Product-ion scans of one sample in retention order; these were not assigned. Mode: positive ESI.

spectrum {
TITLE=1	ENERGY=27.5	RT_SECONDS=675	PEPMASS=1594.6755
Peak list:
146.982, 51
184.074, 3
198.089, 7
465.240, 5
603.536, 28
604.538, 4
625.518, 100
626.521, 15
749.511, 53
750.515, 8
808.585, 47
809.587, 8
}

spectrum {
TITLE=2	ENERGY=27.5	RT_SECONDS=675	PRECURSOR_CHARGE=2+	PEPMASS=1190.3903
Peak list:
184.074, 100
185.076, 3
198.090, 3
502.336, 5
603.543, 8
625.520, 32
625.619, 3
626.530, 10
728.562, 3
749.512, 21
750.526, 5
786.607, 9
787.609, 3
808.584, 17
809.593, 9
825.040, 3
1011.325, 3
1162.157, 3
1377.376, 3
1636.434, 3
1773.997, 3
2036.970, 4
}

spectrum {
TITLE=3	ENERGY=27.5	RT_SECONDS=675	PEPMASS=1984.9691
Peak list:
184.074, 89
198.089, 73
266.264, 12
297.620, 11
386.041, 13
458.896, 12
502.331, 100
503.336, 20
504.182, 14
506.363, 82
523.818, 14
603.539, 36
604.529, 13
663.436, 19
765.484, 17
805.578, 41
806.076, 20
824.556, 42
1104.791, 22
1108.832, 17
1198.375, 42
1198.879, 50
}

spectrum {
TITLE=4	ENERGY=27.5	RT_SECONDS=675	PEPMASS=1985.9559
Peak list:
184.074, 61
198.090, 53
502.331, 100
503.336, 31
506.364, 71
507.068, 16
507.134, 15
603.541, 36
625.522, 21
765.479, 19
805.575, 21
806.081, 26
806.578, 17
808.588, 21
824.546, 19
825.560, 22
906.503, 16
1198.875, 21
1199.377, 25
1199.877, 23
1666.368, 15
1898.218, 15
}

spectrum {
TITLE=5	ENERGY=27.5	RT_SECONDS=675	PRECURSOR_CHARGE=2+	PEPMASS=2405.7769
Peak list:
503.655, 6
603.538, 21
625.521, 61
626.523, 21
627.533, 8
649.521, 11
651.542, 9
749.511, 63
750.516, 36
751.522, 11
773.509, 11
808.584, 100
809.590, 61
810.589, 9
832.587, 19
833.586, 10
1418.510, 7
1595.183, 10
2023.580, 8
2585.159, 8
2801.172, 8
}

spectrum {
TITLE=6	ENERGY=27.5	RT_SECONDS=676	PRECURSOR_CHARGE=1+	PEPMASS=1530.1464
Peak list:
109.220, 3
119.346, 3
184.074, 100
251.324, 3
378.465, 5
454.059, 3
647.651, 3
696.728, 4
786.604, 6
}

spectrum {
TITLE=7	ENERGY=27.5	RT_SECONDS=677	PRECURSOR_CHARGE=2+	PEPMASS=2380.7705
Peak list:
465.237, 2
603.536, 11
604.538, 3
625.518, 57
626.521, 13
749.512, 53
750.515, 14
800.618, 4
808.585, 100
809.588, 29
810.591, 3
1594.183, 11
1595.184, 7
}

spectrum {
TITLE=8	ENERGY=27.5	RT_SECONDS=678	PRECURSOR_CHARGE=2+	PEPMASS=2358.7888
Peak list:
451.770, 2
625.521, 4
712.214, 2
749.512, 5
786.603, 100
787.606, 26
800.616, 6
808.589, 6
809.589, 4
1572.193, 27
1573.202, 17
1574.186, 3
1602.433, 3
2328.256, 2
4313.724, 3
}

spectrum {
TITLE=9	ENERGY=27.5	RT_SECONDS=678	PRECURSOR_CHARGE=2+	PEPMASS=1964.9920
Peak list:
507.338, 2
603.540, 3
625.519, 3
749.516, 2
786.604, 100
787.605, 36
788.608, 5
800.619, 5
808.592, 4
809.587, 3
1572.201, 21
1573.195, 15
1574.179, 4
1792.414, 2
1869.779, 2
}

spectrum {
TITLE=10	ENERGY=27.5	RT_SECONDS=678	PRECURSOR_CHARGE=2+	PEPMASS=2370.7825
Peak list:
603.541, 9
604.542, 4
625.518, 52
626.522, 21
627.523, 3
749.512, 58
749.640, 3
750.517, 21
751.525, 4
786.602, 37
787.607, 15
788.607, 5
800.623, 8
808.585, 100
808.738, 4
809.588, 49
810.590, 15
1572.193, 5
1573.198, 5
1594.158, 12
1595.192, 13
1596.182, 5
}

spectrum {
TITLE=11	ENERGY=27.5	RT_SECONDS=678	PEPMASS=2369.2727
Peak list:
184.074, 100
185.077, 6
198.089, 10
484.095, 3
530.738, 4
599.509, 4
603.533, 17
625.519, 61
626.520, 19
627.529, 4
688.192, 3
749.514, 41
750.517, 12
783.575, 4
786.603, 7
808.584, 51
809.587, 15
810.590, 6
813.618, 4
1215.449, 4
1529.633, 3
2089.119, 4
}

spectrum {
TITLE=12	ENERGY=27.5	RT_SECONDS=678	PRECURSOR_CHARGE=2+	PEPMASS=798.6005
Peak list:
125.000, 3
184.074, 100
}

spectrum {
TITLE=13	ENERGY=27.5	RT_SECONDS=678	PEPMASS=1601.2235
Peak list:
146.982, 4
184.074, 100
185.077, 12
186.078, 4
198.089, 6
239.033, 3
313.264, 3
397.375, 3
409.840, 3
502.334, 10
503.335, 4
506.362, 6
1028.961, 4
1113.806, 4
1426.439, 4
}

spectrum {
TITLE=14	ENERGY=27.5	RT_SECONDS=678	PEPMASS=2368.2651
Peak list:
184.074, 100
185.077, 6
198.089, 17
263.009, 6
332.220, 6
422.028, 6
491.320, 5
599.504, 10
603.537, 20
604.545, 7
625.521, 83
626.520, 24
749.512, 62
750.519, 13
782.557, 10
808.587, 57
809.584, 31
810.595, 8
953.707, 7
1132.049, 7
1770.291, 8
2042.609, 8
}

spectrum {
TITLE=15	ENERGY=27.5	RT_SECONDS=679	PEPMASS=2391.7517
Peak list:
165.532, 6
167.476, 6
184.073, 36
198.089, 17
372.360, 9
388.212, 10
603.539, 30
625.518, 100
626.526, 33
649.517, 12
749.508, 50
750.519, 25
808.585, 43
809.591, 19
1435.830, 14
}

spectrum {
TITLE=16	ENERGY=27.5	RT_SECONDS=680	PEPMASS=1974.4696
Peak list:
146.982, 58
146.991, 8
183.387, 9
184.074, 62
236.134, 10
266.908, 11
427.655, 12
599.505, 16
603.541, 35
610.210, 13
625.521, 100
626.523, 27
655.680, 14
723.490, 22
749.514, 63
750.515, 22
808.584, 70
809.586, 19
816.781, 15
890.903, 18
940.971, 18
1066.899, 15
}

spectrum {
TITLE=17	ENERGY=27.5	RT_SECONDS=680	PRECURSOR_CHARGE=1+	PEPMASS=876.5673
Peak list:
76.000, 2
81.070, 4
86.097, 36
91.948, 11
91.955, 9
95.086, 2
146.982, 100
192.951, 2
232.278, 2
465.241, 4
603.537, 26
625.518, 86
749.512, 38
808.586, 28
}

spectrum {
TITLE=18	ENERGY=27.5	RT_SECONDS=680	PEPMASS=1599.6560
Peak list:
125.000, 3
146.982, 5
184.074, 100
185.078, 9
198.089, 3
502.331, 3
603.537, 2
625.520, 3
626.526, 3
}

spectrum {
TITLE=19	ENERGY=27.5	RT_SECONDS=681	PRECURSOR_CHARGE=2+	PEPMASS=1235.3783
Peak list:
190.242, 3
198.089, 3
526.993, 3
603.535, 22
604.542, 7
625.518, 87
626.522, 30
749.511, 71
749.640, 4
750.516, 30
808.584, 100
809.588, 41
1595.195, 4
}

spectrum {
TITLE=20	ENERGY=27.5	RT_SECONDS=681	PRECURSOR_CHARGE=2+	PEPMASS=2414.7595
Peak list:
421.119, 4
508.914, 5
603.532, 8
625.518, 52
626.523, 16
749.513, 50
750.515, 15
808.585, 100
809.589, 29
810.604, 5
1594.168, 11
1952.189, 5
3825.000, 6
4015.888, 6
}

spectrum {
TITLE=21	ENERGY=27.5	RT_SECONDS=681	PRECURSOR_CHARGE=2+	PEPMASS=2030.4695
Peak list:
293.973, 4
348.223, 5
359.985, 4
372.243, 5
418.477, 5
603.539, 11
625.520, 66
626.524, 23
749.510, 65
750.511, 22
808.585, 100
809.592, 37
810.601, 10
878.656, 7
1015.483, 5
1594.176, 12
1815.159, 6
1847.506, 7
}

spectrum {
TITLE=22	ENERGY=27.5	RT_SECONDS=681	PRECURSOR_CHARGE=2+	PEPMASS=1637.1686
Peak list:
235.411, 10
264.191, 9
341.459, 9
458.634, 10
473.093, 12
603.539, 20
604.536, 14
625.517, 82
626.523, 28
749.518, 57
750.518, 25
808.586, 100
809.597, 48
1490.236, 15
}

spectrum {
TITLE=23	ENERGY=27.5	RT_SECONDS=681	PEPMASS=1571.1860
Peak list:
125.000, 3
184.074, 100
198.090, 2
786.603, 6
}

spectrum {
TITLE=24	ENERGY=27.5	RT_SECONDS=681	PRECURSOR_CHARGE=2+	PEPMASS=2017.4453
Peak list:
356.884, 4
357.609, 4
450.992, 4
587.582, 4
603.537, 8
625.517, 71
626.525, 16
749.513, 54
750.516, 21
808.586, 100
809.589, 47
810.595, 7
817.558, 5
1092.186, 5
}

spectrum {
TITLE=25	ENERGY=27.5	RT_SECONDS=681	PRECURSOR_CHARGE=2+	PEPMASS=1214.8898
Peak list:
184.074, 10
280.191, 8
312.853, 9
448.800, 9
603.537, 21
604.541, 15
625.519, 100
626.523, 54
649.521, 28
650.524, 33
651.532, 25
702.535, 10
749.511, 61
750.515, 38
775.523, 24
808.586, 59
809.587, 40
810.596, 11
834.610, 22
858.988, 11
}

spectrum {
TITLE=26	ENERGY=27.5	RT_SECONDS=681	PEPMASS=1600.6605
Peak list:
125.000, 3
146.981, 5
184.074, 100
185.077, 10
186.079, 3
198.089, 3
502.333, 5
603.546, 3
604.545, 2
625.518, 4
626.523, 5
649.522, 3
750.514, 3
}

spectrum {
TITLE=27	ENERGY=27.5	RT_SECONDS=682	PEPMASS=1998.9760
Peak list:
146.982, 50
184.074, 40
189.592, 9
198.090, 20
235.348, 11
242.547, 9
259.219, 10
349.581, 12
355.348, 11
603.542, 24
625.519, 100
626.524, 27
649.519, 32
749.513, 58
808.587, 75
1534.381, 17
1938.069, 17
}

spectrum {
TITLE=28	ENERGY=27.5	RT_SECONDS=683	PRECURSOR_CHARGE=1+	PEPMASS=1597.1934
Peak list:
125.000, 2
146.982, 26
184.074, 100
185.078, 6
198.090, 4
603.537, 7
604.541, 6
605.545, 3
625.518, 25
626.523, 23
627.525, 11
628.530, 3
749.512, 11
750.515, 11
751.520, 6
808.585, 11
809.589, 11
810.595, 8
811.598, 3
}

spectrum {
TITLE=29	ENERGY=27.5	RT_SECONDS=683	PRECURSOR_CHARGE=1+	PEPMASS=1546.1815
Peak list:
125.000, 3
184.074, 100
185.077, 7
}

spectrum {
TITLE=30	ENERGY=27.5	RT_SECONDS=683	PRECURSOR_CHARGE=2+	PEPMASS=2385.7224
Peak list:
588.566, 4
603.537, 14
604.545, 7
625.519, 65
626.523, 42
627.532, 11
749.511, 61
750.513, 39
751.521, 10
808.585, 100
809.589, 61
810.592, 20
812.523, 10
813.528, 6
1190.559, 4
1595.174, 5
1598.106, 6
1599.113, 10
2204.290, 4
2951.514, 4
3326.380, 6
4569.653, 5
}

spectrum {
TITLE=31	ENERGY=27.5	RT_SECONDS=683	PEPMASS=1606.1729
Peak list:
133.523, 7
140.742, 8
146.982, 47
168.202, 9
175.377, 10
184.074, 100
186.241, 10
356.736, 12
453.105, 16
585.333, 15
603.536, 24
625.520, 99
649.520, 35
749.518, 44
773.520, 22
808.586, 37
1194.282, 16
1208.638, 15
1266.825, 20
}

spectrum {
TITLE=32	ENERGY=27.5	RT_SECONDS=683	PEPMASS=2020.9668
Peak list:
142.981, 4
146.982, 44
184.074, 18
189.373, 5
213.520, 5
258.101, 6
371.937, 7
603.537, 24
625.519, 100
626.523, 38
627.527, 7
749.512, 50
750.518, 17
767.949, 7
808.583, 83
809.590, 16
1783.724, 9
}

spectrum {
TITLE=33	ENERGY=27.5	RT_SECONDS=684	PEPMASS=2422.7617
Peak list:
172.294, 11
184.074, 44
265.884, 15
336.685, 15
625.520, 100
749.507, 47
808.593, 56
1203.276, 19
1253.496, 20
1777.313, 21
1777.859, 22
2092.847, 23
}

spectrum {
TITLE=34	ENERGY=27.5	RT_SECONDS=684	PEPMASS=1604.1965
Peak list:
125.000, 9
146.981, 23
171.151, 7
178.462, 6
184.074, 100
295.913, 8
301.535, 9
431.001, 9
525.161, 10
625.526, 23
626.513, 14
775.507, 10
778.451, 10
892.280, 10
1436.582, 12
}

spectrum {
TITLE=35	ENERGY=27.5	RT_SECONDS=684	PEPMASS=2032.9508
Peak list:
146.982, 60
154.776, 9
178.747, 9
182.983, 9
186.341, 9
187.270, 9
203.057, 10
310.606, 13
506.358, 12
603.540, 42
604.534, 17
625.518, 100
626.524, 45
749.514, 61
750.517, 22
808.584, 85
809.589, 34
810.575, 14
867.135, 18
2000.736, 17
}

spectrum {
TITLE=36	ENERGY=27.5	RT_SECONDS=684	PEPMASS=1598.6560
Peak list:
125.000, 3
146.982, 14
184.074, 100
185.078, 7
603.532, 5
625.519, 19
626.522, 10
627.520, 5
628.533, 2
749.512, 7
750.522, 3
751.526, 4
808.588, 6
809.590, 5
810.599, 2
}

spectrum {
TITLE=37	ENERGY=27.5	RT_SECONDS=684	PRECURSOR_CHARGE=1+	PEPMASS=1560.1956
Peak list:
109.196, 3
111.887, 4
123.813, 3
139.109, 4
146.982, 5
183.934, 5
184.074, 100
185.076, 6
421.568, 5
665.487, 7
1058.162, 7
}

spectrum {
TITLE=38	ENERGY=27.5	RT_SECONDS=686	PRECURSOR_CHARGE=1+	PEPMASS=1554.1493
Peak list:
125.000, 3
184.074, 100
185.078, 6
786.609, 2
787.615, 3
}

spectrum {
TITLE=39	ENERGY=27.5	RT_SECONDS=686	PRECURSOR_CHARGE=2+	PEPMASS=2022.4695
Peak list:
334.730, 4
397.586, 4
603.537, 21
604.539, 6
625.519, 66
626.523, 26
627.528, 9
678.087, 4
749.512, 63
750.512, 27
751.518, 6
808.585, 100
809.589, 41
810.593, 7
1594.166, 7
1595.158, 6
1596.167, 5
}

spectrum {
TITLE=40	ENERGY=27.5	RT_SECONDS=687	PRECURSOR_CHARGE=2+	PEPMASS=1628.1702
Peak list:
345.219, 4
389.035, 4
453.630, 5
455.557, 5
535.581, 5
595.383, 5
603.538, 15
604.546, 6
610.571, 5
625.520, 80
626.520, 37
749.511, 60
750.515, 24
751.525, 7
808.585, 100
809.588, 56
810.610, 6
935.053, 5
1594.169, 7
1851.798, 6
2101.310, 6
2575.739, 6
}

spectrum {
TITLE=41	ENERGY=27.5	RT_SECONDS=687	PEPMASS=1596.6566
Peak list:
125.000, 3
146.982, 51
184.074, 100
198.090, 7
465.240, 3
603.537, 14
604.541, 12
605.545, 7
625.518, 51
626.522, 50
627.526, 21
749.513, 24
750.516, 27
751.519, 11
786.601, 2
808.586, 21
809.588, 23
810.597, 14
}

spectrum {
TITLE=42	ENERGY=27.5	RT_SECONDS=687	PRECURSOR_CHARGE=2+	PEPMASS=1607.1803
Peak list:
396.965, 9
428.559, 9
543.515, 8
603.542, 22
604.538, 16
619.547, 10
625.517, 90
626.520, 44
641.517, 9
649.518, 40
650.524, 10
740.196, 9
749.513, 76
750.517, 34
773.516, 16
808.582, 100
809.592, 56
832.589, 27
833.593, 13
834.743, 9
1198.234, 10
1715.211, 11
}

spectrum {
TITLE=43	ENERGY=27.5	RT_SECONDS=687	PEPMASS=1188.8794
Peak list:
86.097, 60
88.067, 14
91.948, 41
91.954, 85
146.982, 100
196.014, 17
292.007, 15
518.277, 15
603.546, 18
625.516, 56
749.507, 33
808.583, 24
}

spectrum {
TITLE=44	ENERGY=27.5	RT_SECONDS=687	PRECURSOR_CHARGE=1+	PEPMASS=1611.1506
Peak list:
116.806, 12
146.982, 61
162.956, 28
184.074, 100
234.010, 24
382.358, 22
386.682, 26
599.442, 25
625.515, 53
626.526, 33
749.519, 46
750.526, 32
779.251, 27
840.861, 31
}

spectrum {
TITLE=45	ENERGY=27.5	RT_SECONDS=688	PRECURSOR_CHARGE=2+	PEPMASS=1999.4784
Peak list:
557.179, 19
603.532, 22
625.521, 79
626.525, 28
649.523, 29
674.058, 16
749.505, 66
750.519, 28
808.587, 100
809.591, 44
1083.547, 17
1448.892, 20
2082.055, 24
3248.937, 20
}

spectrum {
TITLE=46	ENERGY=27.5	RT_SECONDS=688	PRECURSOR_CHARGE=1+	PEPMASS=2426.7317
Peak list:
300.140, 23
329.774, 22
406.678, 26
625.522, 100
678.432, 33
749.519, 39
808.593, 63
1223.590, 31
1529.303, 32
}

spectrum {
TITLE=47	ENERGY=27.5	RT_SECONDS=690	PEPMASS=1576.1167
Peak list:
124.305, 4
146.982, 27
161.286, 4
180.007, 5
184.074, 100
185.077, 24
186.079, 8
191.443, 6
200.339, 5
477.499, 7
603.542, 14
625.517, 52
749.512, 25
808.592, 27
1119.287, 10
1508.972, 8
}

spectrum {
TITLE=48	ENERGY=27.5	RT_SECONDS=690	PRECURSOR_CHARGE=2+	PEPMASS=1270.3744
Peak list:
228.651, 9
324.591, 10
326.329, 10
387.858, 11
453.248, 13
603.538, 27
625.515, 93
626.525, 45
749.507, 75
750.518, 51
751.521, 16
808.589, 100
809.586, 73
2132.967, 19
}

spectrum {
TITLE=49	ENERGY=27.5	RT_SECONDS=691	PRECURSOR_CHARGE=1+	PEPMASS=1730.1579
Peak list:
146.982, 52
154.885, 17
182.619, 17
227.593, 15
246.244, 20
266.392, 19
316.886, 29
625.518, 99
626.523, 57
680.424, 26
749.514, 65
771.815, 25
808.584, 100
809.589, 48
832.507, 28
1282.219, 29
}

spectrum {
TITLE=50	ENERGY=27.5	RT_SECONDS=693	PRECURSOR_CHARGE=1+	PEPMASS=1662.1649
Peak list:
146.982, 45
158.458, 8
198.089, 11
214.969, 8
236.306, 9
266.399, 9
284.239, 10
336.167, 11
338.105, 11
358.526, 10
603.540, 34
625.516, 100
749.511, 48
799.726, 13
808.583, 79
1247.744, 14
1264.690, 14
1646.850, 13
}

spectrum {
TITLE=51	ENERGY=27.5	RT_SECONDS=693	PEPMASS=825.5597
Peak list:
86.097, 7
91.950, 4
162.956, 10
184.074, 100
185.078, 14
}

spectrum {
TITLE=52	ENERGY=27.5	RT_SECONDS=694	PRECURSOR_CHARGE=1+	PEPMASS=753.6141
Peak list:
57.070, 2
85.101, 3
91.951, 21
113.999, 3
130.849, 3
184.074, 100
200.213, 3
282.341, 3
508.546, 4
551.710, 3
695.957, 3
}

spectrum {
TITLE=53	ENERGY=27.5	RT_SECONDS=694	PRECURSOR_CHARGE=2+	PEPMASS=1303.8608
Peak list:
287.683, 16
531.844, 18
625.522, 73
749.515, 45
750.508, 22
808.593, 100
809.586, 42
1384.284, 26
1685.070, 25
}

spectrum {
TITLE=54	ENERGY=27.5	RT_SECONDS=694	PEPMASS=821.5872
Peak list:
84.006, 6
86.096, 9
91.948, 16
91.954, 15
139.897, 8
146.983, 19
184.074, 100
185.078, 16
221.847, 7
552.808, 7
638.521, 20
}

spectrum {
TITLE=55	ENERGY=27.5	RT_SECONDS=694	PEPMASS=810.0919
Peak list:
86.097, 13
146.982, 32
147.986, 2
184.074, 100
604.541, 5
626.522, 12
750.516, 3
}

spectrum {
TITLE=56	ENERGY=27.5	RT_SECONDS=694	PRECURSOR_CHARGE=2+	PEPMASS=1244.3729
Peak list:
173.614, 20
206.470, 25
567.024, 31
625.519, 81
626.531, 41
749.512, 54
808.587, 100
809.579, 43
1441.428, 37
}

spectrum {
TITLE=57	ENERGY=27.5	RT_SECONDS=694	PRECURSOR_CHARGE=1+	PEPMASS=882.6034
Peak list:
91.954, 100
100.010, 31
139.995, 40
190.239, 39
350.110, 41
547.427, 36
}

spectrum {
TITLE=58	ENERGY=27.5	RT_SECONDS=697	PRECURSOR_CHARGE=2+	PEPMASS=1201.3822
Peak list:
290.583, 6
431.214, 7
520.794, 9
603.537, 18
625.522, 100
626.524, 28
661.764, 9
722.869, 9
744.976, 8
749.512, 69
750.514, 16
808.588, 76
809.587, 21
876.180, 9
}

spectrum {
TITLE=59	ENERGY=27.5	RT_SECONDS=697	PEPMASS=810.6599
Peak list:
86.097, 6
146.982, 5
184.074, 100
627.526, 2
}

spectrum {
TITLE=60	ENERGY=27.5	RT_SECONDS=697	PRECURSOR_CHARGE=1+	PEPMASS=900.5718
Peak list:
73.906, 8
81.086, 10
86.097, 42
91.951, 46
146.982, 67
333.775, 9
624.781, 10
649.514, 100
773.509, 40
832.577, 37
}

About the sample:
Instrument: Thermo Q Exactive Orbitrap
Run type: pooled QC
Run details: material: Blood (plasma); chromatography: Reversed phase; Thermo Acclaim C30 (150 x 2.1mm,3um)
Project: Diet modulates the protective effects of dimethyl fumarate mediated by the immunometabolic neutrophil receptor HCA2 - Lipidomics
